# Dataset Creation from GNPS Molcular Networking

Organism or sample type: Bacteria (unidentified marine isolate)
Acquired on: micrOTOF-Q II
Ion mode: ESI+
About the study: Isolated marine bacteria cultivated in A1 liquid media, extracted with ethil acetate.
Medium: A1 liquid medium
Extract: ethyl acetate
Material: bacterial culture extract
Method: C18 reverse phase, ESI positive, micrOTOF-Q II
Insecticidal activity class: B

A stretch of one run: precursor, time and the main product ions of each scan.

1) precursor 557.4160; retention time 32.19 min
555.473 / 570
554.559 / 457
372.230 / 530
371.231 / 822
357.331 / 754
313.306 / 999
309.192 / 839
295.190 / 530
283.167 / 550
133.087 / 771

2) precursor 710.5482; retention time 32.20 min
710.544 / 454
708.502 / 65
694.514 / 38
693.511 / 110
565.417 / 75
411.347 / 74
298.280 / 40
297.272 / 39
284.267 / 294
283.262 / 999

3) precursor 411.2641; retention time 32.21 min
409.322 / 999
363.276 / 201
355.195 / 266
349.352 / 211
300.057 / 201
284.225 / 181
165.171 / 251
146.061 / 186
121.089 / 186
109.098 / 211

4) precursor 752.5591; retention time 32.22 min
752.551 / 999
479.284 / 45
284.265 / 196
283.261 / 810

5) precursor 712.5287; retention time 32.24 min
712.519 / 871
710.550 / 121
696.492 / 31
297.278 / 50
285.265 / 31
284.261 / 201
283.263 / 999
109.099 / 50
95.084 / 33

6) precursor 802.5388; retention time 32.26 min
802.541 / 999
631.550 / 126
591.351 / 121
545.295 / 138
369.371 / 234
341.331 / 262
309.235 / 119
291.265 / 172
283.278 / 176
133.090 / 113

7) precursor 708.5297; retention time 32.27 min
708.524 / 756
541.406 / 41
435.257 / 135
284.266 / 193
283.263 / 999

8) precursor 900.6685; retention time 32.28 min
887.669 / 635
694.337 / 236
457.423 / 271
355.179 / 285
342.348 / 300
341.340 / 344
285.268 / 694
284.269 / 507
283.267 / 999
133.081 / 335

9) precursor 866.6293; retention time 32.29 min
832.105 / 141
430.351 / 141
395.306 / 146
311.287 / 186
310.282 / 630
309.277 / 999
297.284 / 260
269.718 / 203
117.090 / 206
97.060 / 141

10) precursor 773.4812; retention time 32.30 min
773.485 / 999
757.474 / 64
689.492 / 65
406.169 / 53
399.382 / 119
369.373 / 53
341.361 / 145
308.253 / 55
275.186 / 52
118.089 / 50

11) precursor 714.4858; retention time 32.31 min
714.485 / 999
712.539 / 90
711.533 / 26
697.498 / 13
457.232 / 28
341.347 / 16
285.266 / 29
284.266 / 67
283.264 / 102

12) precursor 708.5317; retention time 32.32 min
708.524 / 793
541.408 / 44
436.260 / 35
435.257 / 114
284.266 / 211
283.262 / 999

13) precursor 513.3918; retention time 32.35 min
513.390 / 313
511.350 / 188
510.404 / 237
473.103 / 716
471.103 / 999
459.275 / 379
353.235 / 171
327.200 / 313
286.027 / 171
134.089 / 273

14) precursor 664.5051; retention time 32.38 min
647.474 / 46
392.235 / 59
391.232 / 285
284.266 / 206
283.262 / 999

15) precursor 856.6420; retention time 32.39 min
856.644 / 147
841.598 / 190
840.584 / 222
442.044 / 183
399.388 / 126
369.361 / 212
298.289 / 120
291.215 / 175
284.273 / 650
283.264 / 999

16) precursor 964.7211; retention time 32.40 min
949.669 / 937
948.673 / 823
786.128 / 433
353.223 / 495
311.289 / 592
283.147 / 495
133.088 / 999
118.088 / 548
117.093 / 451
115.069 / 486

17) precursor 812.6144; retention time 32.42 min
812.609 / 523
796.587 / 110
795.579 / 55
426.366 / 76
425.369 / 74
415.348 / 39
369.366 / 60
311.346 / 45
284.264 / 429
283.261 / 999

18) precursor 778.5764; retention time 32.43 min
778.569 / 999
743.542 / 90
573.499 / 62
399.381 / 114
341.340 / 406
311.300 / 68
310.281 / 320
309.280 / 947
303.223 / 68
283.294 / 171

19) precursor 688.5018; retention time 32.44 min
686.552 / 142
654.464 / 351
653.453 / 791
484.369 / 295
483.364 / 568
416.233 / 191
415.229 / 833
397.223 / 999
341.340 / 204
125.094 / 141

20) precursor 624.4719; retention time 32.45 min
622.643 / 61
622.488 / 53
610.444 / 44
609.443 / 67
341.201 / 47
309.285 / 74
284.266 / 201
283.261 / 999
271.140 / 62
95.080 / 46

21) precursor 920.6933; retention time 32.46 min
905.685 / 690
504.348 / 511
450.797 / 642
429.084 / 630
354.316 / 714
331.026 / 547
284.295 / 642
283.288 / 999
133.095 / 535
96.083 / 535

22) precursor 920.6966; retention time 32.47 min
905.657 / 617
640.473 / 735
580.462 / 838
573.516 / 867
417.324 / 808
382.145 / 676
358.331 / 999
299.078 / 779
105.070 / 779
75.045 / 632

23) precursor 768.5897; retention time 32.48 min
768.580 / 871
766.542 / 52
752.566 / 40
751.561 / 135
609.449 / 31
426.367 / 34
425.357 / 70
285.269 / 39
284.266 / 192
283.263 / 999

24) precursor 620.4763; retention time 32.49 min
618.594 / 134
603.436 / 51
601.494 / 79
585.430 / 57
347.205 / 338
323.282 / 90
285.250 / 67
284.265 / 542
283.263 / 999
99.038 / 63

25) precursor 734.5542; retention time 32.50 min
732.825 / 362
732.551 / 276
715.500 / 140
699.505 / 137
435.254 / 168
369.367 / 998
341.358 / 175
311.325 / 609
310.282 / 306
309.277 / 999

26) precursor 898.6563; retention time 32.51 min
755.560 / 412
581.415 / 339
533.604 / 385
399.358 / 403
397.957 / 440
291.227 / 422
285.292 / 339
284.264 / 999
283.262 / 980
269.283 / 367

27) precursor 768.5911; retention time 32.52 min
768.582 / 916
766.541 / 31
752.552 / 81
751.558 / 146
609.465 / 37
425.361 / 90
285.268 / 33
284.266 / 194
283.261 / 999

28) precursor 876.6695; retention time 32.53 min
860.636 / 173
731.189 / 89
473.115 / 180
472.118 / 142
471.101 / 999
369.379 / 309
311.305 / 146
290.717 / 86
262.192 / 86
133.085 / 129

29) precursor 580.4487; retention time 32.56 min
580.446 / 209
578.542 / 332
578.373 / 147
563.449 / 221
561.393 / 153
420.223 / 143
336.315 / 181
311.288 / 119
284.273 / 255
283.260 / 999

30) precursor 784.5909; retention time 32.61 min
771.606 / 451
767.555 / 588
509.369 / 392
369.365 / 914
341.342 / 470
311.287 / 464
309.277 / 999
299.727 / 490
298.154 / 399
283.305 / 581

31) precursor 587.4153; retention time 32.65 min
587.418 / 884
585.418 / 272
584.450 / 230
569.396 / 214
371.215 / 299
333.167 / 288
332.168 / 450
331.166 / 999
308.291 / 247
291.236 / 269

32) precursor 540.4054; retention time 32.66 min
538.610 / 615
538.429 / 168
537.611 / 999
527.359 / 55
498.367 / 45
482.365 / 50
327.304 / 52
291.225 / 93
283.264 / 56
283.177 / 51

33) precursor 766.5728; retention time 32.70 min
766.562 / 999
493.302 / 37
415.322 / 23
369.372 / 35
317.195 / 24
311.316 / 53
297.277 / 68
284.268 / 216
283.261 / 765
273.169 / 36

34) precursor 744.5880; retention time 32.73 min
744.579 / 999
742.567 / 21
741.547 / 17
729.563 / 40
728.556 / 119
727.555 / 283
503.309 / 32
357.339 / 24
353.212 / 21
313.304 / 47

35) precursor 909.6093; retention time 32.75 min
672.361 / 859
604.411 / 732
372.222 / 633
371.453 / 577
348.268 / 788
341.355 / 676
307.155 / 563
301.141 / 703
283.257 / 999
120.045 / 563

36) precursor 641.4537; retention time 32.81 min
641.455 / 999
628.472 / 48
627.480 / 105
623.522 / 155
610.470 / 52
515.356 / 133
459.287 / 118
371.208 / 100
320.727 / 46
285.262 / 46

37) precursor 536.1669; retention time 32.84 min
504.101 / 141
503.105 / 391
416.035 / 218
415.031 / 489
301.056 / 137
300.061 / 360
299.062 / 999
283.032 / 152
282.048 / 173
281.050 / 365

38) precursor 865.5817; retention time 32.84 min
627.353 / 270
522.284 / 270
477.306 / 253
431.279 / 309
418.400 / 455
350.255 / 281
342.343 / 455
341.330 / 999
283.277 / 539
258.135 / 359

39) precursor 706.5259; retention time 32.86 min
706.515 / 999
704.556 / 92
703.548 / 98
686.543 / 61
430.257 / 46
370.372 / 49
369.367 / 129
311.314 / 106
309.283 / 91
297.272 / 79

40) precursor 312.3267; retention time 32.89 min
257.266 / 306
256.260 / 999
116.114 / 48
102.087 / 41
62.896 / 62

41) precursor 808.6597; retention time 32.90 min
457.417 / 208
386.300 / 178
369.386 / 260
355.815 / 208
342.335 / 188
311.321 / 328
297.280 / 723
292.241 / 253
283.268 / 996
255.229 / 999

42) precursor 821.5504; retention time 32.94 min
821.560 / 999
806.596 / 149
370.368 / 259
341.344 / 178
311.296 / 128
301.159 / 259
297.273 / 128
283.269 / 272
258.135 / 322
257.118 / 313

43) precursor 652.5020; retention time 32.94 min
652.496 / 236
640.509 / 46
639.502 / 999
635.465 / 65
595.484 / 54
415.252 / 269
357.333 / 89
313.313 / 146
309.287 / 73
309.181 / 49

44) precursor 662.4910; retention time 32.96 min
662.486 / 999
660.549 / 114
659.512 / 73
625.461 / 59
482.367 / 56
407.305 / 62
393.278 / 55
311.297 / 72
309.266 / 72
117.090 / 195

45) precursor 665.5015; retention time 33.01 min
663.480 / 780
662.494 / 638
651.489 / 371
424.314 / 461
349.264 / 523
325.317 / 999
311.299 / 490
283.266 / 809
262.207 / 642
117.092 / 547

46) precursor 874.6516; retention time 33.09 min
859.627 / 440
858.643 / 165
848.672 / 120
581.501 / 159
579.737 / 117
471.109 / 135
369.356 / 144
313.301 / 523
312.291 / 999
311.293 / 676

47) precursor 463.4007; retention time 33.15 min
461.380 / 999
447.352 / 318
444.335 / 253
432.379 / 239
378.291 / 174
336.259 / 169
333.093 / 229
320.240 / 378
316.200 / 199
283.261 / 224

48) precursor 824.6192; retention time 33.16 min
656.433 / 257
654.528 / 206
395.311 / 215
370.362 / 234
354.250 / 211
341.329 / 325
297.279 / 999
284.259 / 376
283.264 / 862
105.071 / 362

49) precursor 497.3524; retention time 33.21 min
497.356 / 999
495.560 / 110
494.553 / 87
313.208 / 27
295.181 / 52
289.192 / 42
283.178 / 46
272.158 / 24
119.101 / 37
107.089 / 36

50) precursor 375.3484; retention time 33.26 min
359.220 / 449
342.288 / 67
336.211 / 303
298.042 / 101
297.241 / 999
249.133 / 483
130.054 / 404

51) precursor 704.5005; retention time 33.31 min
704.499 / 999
702.547 / 33
701.559 / 46
685.538 / 20
684.525 / 20
503.310 / 26
420.226 / 26
419.222 / 20
312.295 / 54
311.304 / 34

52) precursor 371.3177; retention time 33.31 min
369.416 / 999
369.246 / 143
368.406 / 226
367.434 / 143
356.149 / 226
351.187 / 95
320.155 / 262
129.067 / 113
111.043 / 387
101.052 / 285

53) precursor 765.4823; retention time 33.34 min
765.481 / 999
763.485 / 208
507.288 / 56
468.265 / 62
467.262 / 175
369.388 / 52
341.340 / 57
311.306 / 67
299.231 / 105
281.164 / 66

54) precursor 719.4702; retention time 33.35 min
719.469 / 999
717.548 / 62
716.538 / 93
705.487 / 43
658.467 / 64
342.325 / 40
341.349 / 40
281.243 / 35
209.136 / 39
95.080 / 47

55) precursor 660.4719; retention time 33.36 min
660.469 / 999
658.617 / 17
657.496 / 24
576.081 / 12
375.199 / 85

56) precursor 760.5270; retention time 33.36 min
760.533 / 562
758.513 / 442
757.495 / 335
631.352 / 123
486.315 / 236
485.310 / 938
373.178 / 150
369.371 / 88
300.205 / 119
299.222 / 999

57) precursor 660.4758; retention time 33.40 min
660.471 / 999
658.552 / 16
657.517 / 14
640.486 / 12
376.201 / 14
375.202 / 40
313.283 / 16
312.308 / 13
311.291 / 24
283.270 / 15

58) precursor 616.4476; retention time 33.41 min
616.445 / 999
614.467 / 24
596.464 / 20
415.261 / 13
331.173 / 40
312.292 / 27

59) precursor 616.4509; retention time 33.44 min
616.443 / 999
614.548 / 15
331.174 / 25
313.293 / 16
312.295 / 23

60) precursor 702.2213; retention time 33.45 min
446.121 / 185
445.115 / 490
430.087 / 183
429.088 / 388
373.093 / 184
372.101 / 383
371.098 / 999
355.068 / 416
299.062 / 303
297.080 / 185

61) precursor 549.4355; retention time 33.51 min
299.350 / 246
298.343 / 999
296.334 / 107

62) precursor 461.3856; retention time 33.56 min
461.386 / 323
459.372 / 232
423.147 / 131
313.290 / 105
312.282 / 190
311.294 / 999
291.236 / 199
279.204 / 101
107.085 / 122
94.066 / 110

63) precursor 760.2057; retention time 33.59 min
760.206 / 460
445.116 / 128
429.093 / 133
373.096 / 137
372.100 / 329
371.099 / 999
355.071 / 239
311.321 / 109
299.063 / 302
285.005 / 136

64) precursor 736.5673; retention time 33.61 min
736.559 / 999
734.518 / 92
733.537 / 136
370.386 / 79
369.374 / 260
311.320 / 133
309.267 / 79
297.280 / 197
284.261 / 161
283.263 / 726

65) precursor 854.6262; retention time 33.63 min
667.137 / 93
399.376 / 196
371.225 / 97
369.365 / 82
341.331 / 114
313.293 / 225
312.300 / 818
311.295 / 999
272.756 / 82
115.072 / 101

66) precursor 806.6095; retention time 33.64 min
399.370 / 77
369.365 / 159
356.277 / 95
342.345 / 144
341.330 / 326
311.293 / 999
310.271 / 159
309.270 / 293
283.300 / 168
117.085 / 123

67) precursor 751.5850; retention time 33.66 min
749.542 / 786
399.379 / 206
347.286 / 177
341.342 / 446
311.303 / 246
298.742 / 215
297.278 / 371
291.220 / 213
283.270 / 999
269.249 / 242

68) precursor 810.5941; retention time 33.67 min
810.595 / 582
715.020 / 31
510.324 / 44
443.356 / 31
355.327 / 51
312.298 / 369
311.294 / 999
283.266 / 53
113.055 / 30

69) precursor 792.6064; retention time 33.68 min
483.374 / 145
447.284 / 97
369.371 / 171
311.304 / 93
305.105 / 91
283.261 / 99
255.216 / 95
131.164 / 239
130.159 / 999
113.100 / 102

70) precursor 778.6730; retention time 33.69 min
778.666 / 659
664.436 / 86
467.369 / 59
429.269 / 73
342.351 / 81
341.339 / 301
312.304 / 271
311.294 / 999
297.268 / 69
283.296 / 77

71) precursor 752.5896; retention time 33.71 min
750.572 / 802
640.429 / 443
469.330 / 381
369.370 / 478
311.315 / 583
298.745 / 741
297.282 / 508
284.259 / 837
283.265 / 999
255.220 / 649

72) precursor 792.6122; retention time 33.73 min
792.616 / 170
629.426 / 34
427.403 / 73
399.366 / 34
369.364 / 82
341.335 / 53
312.291 / 43
311.327 / 97
131.165 / 86
130.157 / 999

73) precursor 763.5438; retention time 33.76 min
763.552 / 193
749.513 / 83
370.368 / 105
369.382 / 105
312.307 / 94
311.300 / 827
309.273 / 158
283.256 / 237
102.125 / 999
101.067 / 647

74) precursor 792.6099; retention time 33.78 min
792.617 / 75
664.454 / 30
369.369 / 39
311.301 / 35
283.257 / 41
131.161 / 105
130.157 / 999

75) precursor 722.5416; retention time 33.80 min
722.535 / 735
685.434 / 999
664.454 / 438
663.447 / 912
607.393 / 181
495.265 / 353
439.202 / 434
383.135 / 170
341.337 / 165
311.293 / 884

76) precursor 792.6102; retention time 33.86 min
792.605 / 86
664.441 / 34
131.163 / 119
130.158 / 999

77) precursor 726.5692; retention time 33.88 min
711.543 / 59
710.555 / 36
687.438 / 71
686.433 / 506
685.432 / 999
665.452 / 62
663.452 / 37
341.334 / 53
340.321 / 41
339.322 / 236

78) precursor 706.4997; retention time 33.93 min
665.450 / 84
664.455 / 427
663.451 / 999
607.386 / 205
496.268 / 115
495.262 / 341
440.201 / 165
439.201 / 452
384.140 / 76
383.136 / 221

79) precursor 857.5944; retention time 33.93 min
525.350 / 243
484.884 / 355
466.327 / 296
451.409 / 309
411.343 / 276
399.340 / 421
341.347 / 263
284.328 / 230
283.267 / 999
115.084 / 283

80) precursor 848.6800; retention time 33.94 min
485.538 / 397
399.386 / 397
363.798 / 347
342.339 / 333
341.345 / 999
323.703 / 397
311.329 / 588
310.156 / 347
298.243 / 397
187.235 / 354

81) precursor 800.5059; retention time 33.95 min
665.454 / 280
664.456 / 999
663.453 / 895
551.325 / 109
496.265 / 503
495.265 / 630
440.212 / 261
439.194 / 416
383.134 / 202
325.307 / 182

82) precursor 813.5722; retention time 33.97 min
813.563 / 999
781.528 / 227
747.536 / 256
495.255 / 230
482.355 / 238
353.811 / 304
311.332 / 534
284.263 / 395
283.261 / 765
113.055 / 271

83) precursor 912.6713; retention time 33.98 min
504.424 / 256
485.461 / 327
460.293 / 301
399.373 / 487
388.290 / 352
367.840 / 307
313.288 / 493
312.301 / 807
311.294 / 999
261.707 / 371

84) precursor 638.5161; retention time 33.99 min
638.519 / 278
636.619 / 45
624.516 / 32
623.494 / 97
622.490 / 92
621.490 / 265
471.392 / 54
433.398 / 32
340.324 / 217
339.321 / 999

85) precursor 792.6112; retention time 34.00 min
792.603 / 98
131.161 / 175
130.157 / 999

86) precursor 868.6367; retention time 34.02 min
708.655 / 195
590.253 / 143
444.408 / 133
443.459 / 138
439.372 / 100
312.295 / 999
311.289 / 368
283.246 / 108
127.045 / 160
115.075 / 105

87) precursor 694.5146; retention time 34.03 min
679.438 / 666
664.456 / 916
663.437 / 786
563.363 / 647
495.252 / 999
483.361 / 666
383.145 / 657
327.076 / 675
311.292 / 860
309.285 / 721

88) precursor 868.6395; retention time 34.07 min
495.271 / 73
399.357 / 73
369.364 / 80
348.220 / 108
341.340 / 97
337.299 / 75
313.305 / 78
312.299 / 999
311.294 / 909
182.171 / 98

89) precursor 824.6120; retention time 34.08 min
824.609 / 839
440.399 / 58
396.825 / 54
370.401 / 56
344.246 / 60
313.297 / 56
312.291 / 418
311.290 / 999
125.092 / 98
95.081 / 68

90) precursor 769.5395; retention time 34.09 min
769.540 / 999
767.553 / 96
755.572 / 215
636.499 / 91
341.339 / 122
311.341 / 104
284.271 / 268
283.262 / 850
102.124 / 214
99.040 / 89

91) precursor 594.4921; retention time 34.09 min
592.583 / 231
579.475 / 191
578.459 / 82
494.349 / 88
341.339 / 68
340.344 / 160
339.322 / 999
311.288 / 63
310.300 / 68
255.282 / 61

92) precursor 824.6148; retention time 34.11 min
824.607 / 520
712.380 / 33
523.291 / 34
356.312 / 36
325.304 / 35
313.312 / 38
312.299 / 417
311.291 / 999
303.197 / 32
259.153 / 37

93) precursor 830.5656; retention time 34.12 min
830.569 / 999
639.483 / 207
551.338 / 171
481.327 / 156
387.239 / 182
369.351 / 153
311.290 / 193
291.230 / 189
166.026 / 153
101.054 / 200

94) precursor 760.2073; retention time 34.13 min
429.086 / 221
373.099 / 244
372.103 / 405
371.098 / 999
355.068 / 296
299.059 / 415
297.080 / 151
285.009 / 197
102.123 / 193
101.068 / 234

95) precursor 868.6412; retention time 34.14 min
855.587 / 386
765.456 / 307
712.848 / 263
708.582 / 456
568.316 / 280
561.316 / 272
384.272 / 535
312.288 / 683
311.289 / 999
105.069 / 280

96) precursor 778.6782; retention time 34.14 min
778.670 / 200
341.342 / 41
312.297 / 185
311.296 / 999

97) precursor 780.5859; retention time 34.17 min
780.580 / 830
479.286 / 43
312.299 / 386
311.294 / 999

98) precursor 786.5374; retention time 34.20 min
786.539 / 999
771.565 / 102
529.277 / 43
502.270 / 39
497.303 / 42
489.329 / 51
313.349 / 86
311.296 / 42
134.086 / 43
105.066 / 43

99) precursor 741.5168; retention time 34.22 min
741.519 / 999
739.743 / 30
739.565 / 58
738.555 / 40
727.572 / 34
723.544 / 28
356.288 / 31
311.296 / 101
298.724 / 25
133.085 / 26

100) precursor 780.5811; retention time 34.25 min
780.584 / 541
545.348 / 54
443.355 / 54
369.388 / 54
341.340 / 79
313.299 / 105
312.296 / 421
311.292 / 999
298.241 / 64
129.091 / 86

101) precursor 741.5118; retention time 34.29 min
741.511 / 999
739.546 / 39
727.539 / 51
471.104 / 36
457.227 / 48
341.340 / 61
313.291 / 29
312.286 / 36
311.305 / 40
295.235 / 31

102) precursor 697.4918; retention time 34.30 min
697.489 / 999
695.464 / 30
679.485 / 38
505.327 / 28
466.785 / 30
443.303 / 25
342.322 / 28
312.292 / 34
311.294 / 110
302.695 / 29

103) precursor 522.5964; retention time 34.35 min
522.593 / 999
520.503 / 62
499.146 / 23
460.239 / 18
327.196 / 39
309.289 / 21
298.345 / 21
288.079 / 23
283.168 / 34
270.318 / 34

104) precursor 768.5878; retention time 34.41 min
768.586 / 999
766.575 / 316
736.495 / 82
503.320 / 105
484.367 / 88
457.407 / 101
371.100 / 174
341.335 / 121
311.306 / 90
283.296 / 132

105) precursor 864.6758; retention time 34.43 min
853.635 / 564
417.406 / 583
373.254 / 574
369.355 / 851
344.345 / 583
341.350 / 594
304.240 / 643
298.250 / 989
283.296 / 999
261.166 / 554

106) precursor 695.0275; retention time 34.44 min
693.463 / 271
563.359 / 324
447.279 / 255
349.255 / 295
311.295 / 999
309.274 / 462
298.735 / 361
291.211 / 385
273.186 / 271
117.091 / 385

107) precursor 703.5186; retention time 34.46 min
701.533 / 459
700.526 / 426
684.547 / 339
465.363 / 452
447.355 / 999
439.202 / 268
427.405 / 409
385.358 / 349
333.770 / 379
311.314 / 493

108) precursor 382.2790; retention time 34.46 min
382.277 / 999
367.243 / 25
364.291 / 30
363.315 / 24
339.163 / 41
309.321 / 20
272.192 / 35
127.027 / 32
126.036 / 131
99.042 / 34

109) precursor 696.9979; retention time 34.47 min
694.937 / 526
683.531 / 699
679.472 / 704
621.413 / 636
505.329 / 510
311.282 / 699
309.278 / 999
291.211 / 894
133.085 / 531
117.085 / 741

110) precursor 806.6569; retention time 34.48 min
534.472 / 120
517.467 / 107
399.375 / 215
373.258 / 109
369.367 / 216
342.340 / 128
341.341 / 999
298.257 / 141
284.299 / 150
283.287 / 111

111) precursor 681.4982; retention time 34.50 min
679.485 / 999
678.476 / 572
667.523 / 392
664.443 / 321
663.445 / 893
505.323 / 306
469.215 / 368
397.236 / 372
385.365 / 388
341.340 / 999

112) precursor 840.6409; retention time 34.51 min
552.410 / 160
454.870 / 146
427.418 / 200
370.381 / 218
369.378 / 349
349.241 / 177
341.336 / 156
313.297 / 146
312.299 / 483
311.300 / 999

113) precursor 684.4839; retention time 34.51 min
682.546 / 837
667.537 / 999
579.467 / 338
508.446 / 338
385.366 / 439
342.351 / 500
341.344 / 384
276.156 / 476
273.186 / 287
254.140 / 305

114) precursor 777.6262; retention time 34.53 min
679.437 / 79
590.523 / 72
429.269 / 78
427.429 / 89
369.386 / 69
342.328 / 78
341.341 / 433
312.295 / 102
311.298 / 999
283.287 / 179

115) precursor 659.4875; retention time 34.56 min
659.482 / 841
657.492 / 918
656.633 / 447
639.605 / 836
459.280 / 605
386.386 / 533
385.360 / 918
341.338 / 999
297.306 / 370
283.286 / 605

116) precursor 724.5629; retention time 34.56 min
724.552 / 999
722.508 / 68
721.536 / 62
711.553 / 67
621.423 / 56
469.342 / 176
444.333 / 58
341.351 / 98
312.290 / 48
311.315 / 76

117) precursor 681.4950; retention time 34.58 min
679.467 / 619
667.526 / 999
661.433 / 585
623.484 / 326
607.382 / 418
465.323 / 347
385.352 / 464
341.339 / 393
311.288 / 401
117.088 / 364

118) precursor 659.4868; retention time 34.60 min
659.481 / 849
657.513 / 760
656.605 / 520
639.610 / 872
459.278 / 924
400.316 / 446
377.215 / 441
358.262 / 469
353.229 / 497
341.327 / 999
